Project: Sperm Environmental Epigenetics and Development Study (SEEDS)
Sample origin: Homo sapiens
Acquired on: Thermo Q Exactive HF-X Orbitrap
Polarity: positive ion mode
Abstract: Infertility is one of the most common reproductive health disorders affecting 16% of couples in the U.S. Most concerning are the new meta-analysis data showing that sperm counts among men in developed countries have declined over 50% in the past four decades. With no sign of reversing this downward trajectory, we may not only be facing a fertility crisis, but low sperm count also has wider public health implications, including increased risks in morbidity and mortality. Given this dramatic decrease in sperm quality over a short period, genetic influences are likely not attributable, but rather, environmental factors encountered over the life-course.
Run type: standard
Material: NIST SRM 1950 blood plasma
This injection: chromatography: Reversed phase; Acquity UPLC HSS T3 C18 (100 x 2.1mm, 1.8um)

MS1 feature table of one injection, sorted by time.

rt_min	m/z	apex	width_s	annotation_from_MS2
1.82	150.969	1.3e7	14
1.82	73.065	1.2e7	7
1.86	127.037	9.6e7	6
1.88	127.037	1.0e8	4
1.88	204.980	1.9e7	6
1.88	189.007	1.6e7	6
1.93	132.102	7.2e8	7
1.93	73.065	1.2e7	9
1.96	132.102	1.5e9	4
1.96	154.084	2.7e7	6
1.98	86.096	1.6e8	4
1.98	231.084	2.1e7	7
2.08	150.969	1.5e7	12
2.08	120.981	1.4e7	32
2.16	73.065	1.1e7	6
2.18	102.970	2.1e7	82
2.18	118.123	1.6e7	11
2.18	136.953	1.4e7	31
2.18	73.065	1.3e7	23
2.26	118.123	1.7e7	8
2.28	189.007	1.2e7	6
2.33	118.123	2.0e7	9
2.36	150.969	1.6e7	12
2.44	84.960	1.2e7	8
2.49	132.958	1.4e7	8
2.56	73.065	1.1e7	43
2.59	175.048	1.6e7	9
2.67	153.066	2.3e7	6
2.67	84.960	1.2e7	15
2.67	120.981	1.1e7	9
2.77	150.969	2.0e7	43
2.77	132.958	1.9e7	21
2.77	134.997	1.2e7	12
2.87	132.958	1.8e7	8
3.00	116.986	1.8e7	11
3.02	209.092	2.4e7	4	Kynurenine, C10H12N2O3 [M+H]+
3.02	132.958	2.0e7	11
3.02	84.960	1.1e7	43
3.20	173.079	5.5e7	5
3.20	116.986	2.3e7	6
3.22	132.958	2.0e7	20
3.22	118.123	2.0e7	19
3.22	134.997	1.4e7	9
3.27	116.986	2.4e7	10
3.35	149.012	1.1e7	14
3.37	166.086	1.5e9	4	C9H11NO2 [M+H]+
3.37	188.068	4.7e7	4
3.37	131.049	1.6e7	4	C9H7O+
3.37	107.049	1.4e7	4
3.37	149.060	1.2e7	4
3.39	120.081	4.8e8	4	C8H10N+
3.46	134.997	1.5e7	10
3.49	118.123	1.9e7	9
3.54	122.058	2.8e7	5
3.57	118.123	1.7e7	5
3.62	132.958	2.0e7	17
3.62	84.960	1.2e7	9
3.64	134.997	1.6e7	11
3.64	149.012	1.5e7	15
3.69	100.076	1.9e7	6
3.69	122.058	1.2e7	6
3.72	118.123	2.0e7	11
3.72	134.997	1.6e7	6
3.74	116.986	2.9e7	23
3.82	134.997	1.6e7	12
4.05	149.012	2.0e7	12
4.05	118.123	1.9e7	11
4.20	118.123	2.0e7	15
4.23	132.958	1.8e7	15
4.23	134.997	1.7e7	21
4.28	163.977	2.3e7	154
4.28	157.084	1.1e7	6
4.33	217.105	4.4e7	5
4.33	149.012	2.4e7	14
4.48	205.097	9.9e8	5
4.48	144.081	4.2e7	5	C10H10N+
4.48	116.986	3.5e7	50
4.48	132.958	1.7e7	13
4.50	149.012	2.5e7	8
4.52	118.123	1.9e7	14
4.60	149.012	2.8e7	6
4.60	132.958	1.8e7	8
4.62	173.029	1.9e7	101
4.62	134.997	1.6e7	9
4.70	149.012	2.9e7	8
4.70	132.958	1.7e7	8
4.72	141.052	1.7e7	5
4.77	134.996	1.6e7	5
4.85	116.986	3.7e7	6
4.85	118.123	2.0e7	11
4.85	139.073	1.8e7	8
4.85	132.958	1.7e7	26
4.88	163.977	2.3e7	43
4.88	134.997	1.6e7	24
4.90	181.072	1.2e8	6
4.90	116.986	3.8e7	27
4.98	149.012	3.4e7	14
5.00	157.084	2.5e7	6
5.08	149.012	3.3e7	8
5.08	118.123	2.1e7	8
5.08	139.073	2.1e7	9
5.08	181.072	1.4e7	6
5.16	134.997	1.6e7	36
5.18	261.131	1.9e7	5
5.18	196.003	1.1e7	28
5.34	132.958	1.6e7	8
5.39	139.073	2.4e7	6
5.39	118.123	2.2e7	6
5.49	196.003	1.2e7	15
5.52	149.012	4.0e7	25
5.52	132.958	1.7e7	15
5.60	116.986	4.0e7	46
5.62	118.123	2.2e7	25
5.62	118.979	1.2e7	9
5.80	139.073	2.6e7	11
5.85	132.958	1.7e7	23
5.85	134.118	1.1e7	37
5.88	149.012	4.4e7	8
5.88	116.986	4.3e7	25
5.88	163.977	2.3e7	51
5.88	118.123	2.2e7	17
5.88	305.157	1.1e7	5
5.93	139.073	2.8e7	6
6.01	149.012	4.4e7	6
6.01	132.958	1.5e7	11
6.03	195.088	5.2e7	5
6.11	118.123	2.2e7	14
6.14	134.997	1.5e7	32
6.16	116.986	4.2e7	12
6.24	149.012	4.8e7	11
6.37	116.986	4.2e7	6
6.37	196.003	1.4e7	41
6.39	149.012	5.2e7	21
6.42	116.986	4.2e7	7
6.62	116.986	4.5e7	20
6.62	132.958	1.7e7	35
6.75	149.012	5.5e7	17
6.83	118.123	2.4e7	35
6.83	118.979	1.5e7	28
6.83	134.118	1.1e7	40
6.85	116.986	4.5e7	11
6.85	196.003	1.6e7	35
6.85	166.985	1.3e7	42
6.85	87.081	1.1e7	70
6.90	139.073	3.4e7	6
7.18	116.986	4.4e7	9
7.21	118.123	2.2e7	11
7.21	134.997	1.3e7	29
7.24	149.012	6.0e7	22
7.24	116.986	4.5e7	9
7.24	196.003	1.7e7	22
7.26	118.979	1.6e7	31
7.31	118.123	2.4e7	19
7.34	239.089	1.4e7	6
7.37	139.073	3.9e7	28
7.37	173.029	2.9e7	173
7.37	132.958	1.6e7	19
7.37	166.985	1.4e7	12
7.37	134.118	1.2e7	28
7.55	116.986	4.7e7	9
7.55	118.979	1.7e7	20
7.55	166.985	1.5e7	11
7.55	134.997	1.3e7	13
7.63	116.986	4.8e7	23
7.65	118.123	2.4e7	11
7.65	196.003	1.8e7	22
7.68	166.985	1.5e7	8
7.68	134.997	1.2e7	17
7.73	116.986	4.3e7	8
7.79	149.012	6.6e7	27
7.79	139.073	4.4e7	19
7.79	163.977	2.6e7	91
7.79	196.003	1.9e7	6
7.79	134.118	1.2e7	12
7.89	176.071	2.4e7	6	C10H10NO2+
7.89	196.003	1.9e7	8
7.89	198.053	1.8e7	6
7.89	118.979	1.7e7	6
7.89	130.065	1.2e7	6
7.94	118.979	1.7e7	11
7.94	372.159	1.1e7	5	C19H22ClN5O [M+H]+
7.99	196.003	2.0e7	13
8.02	173.029	2.9e7	97
8.02	118.123	2.4e7	8
8.02	134.997	1.2e7	13
8.07	149.012	7.0e7	11
8.07	139.073	4.6e7	17
8.10	132.958	1.7e7	47
8.10	134.118	1.2e7	13
8.15	118.979	1.5e7	11
8.18	149.012	6.9e7	8
8.28	116.986	5.0e7	36
8.30	118.979	2.0e7	12
8.30	132.958	1.8e7	8
8.30	134.118	1.3e7	14
8.30	134.997	1.2e7	14
8.35	118.123	2.3e7	6
8.43	134.997	1.1e7	6
8.51	118.979	2.0e7	14
8.53	149.012	7.4e7	12
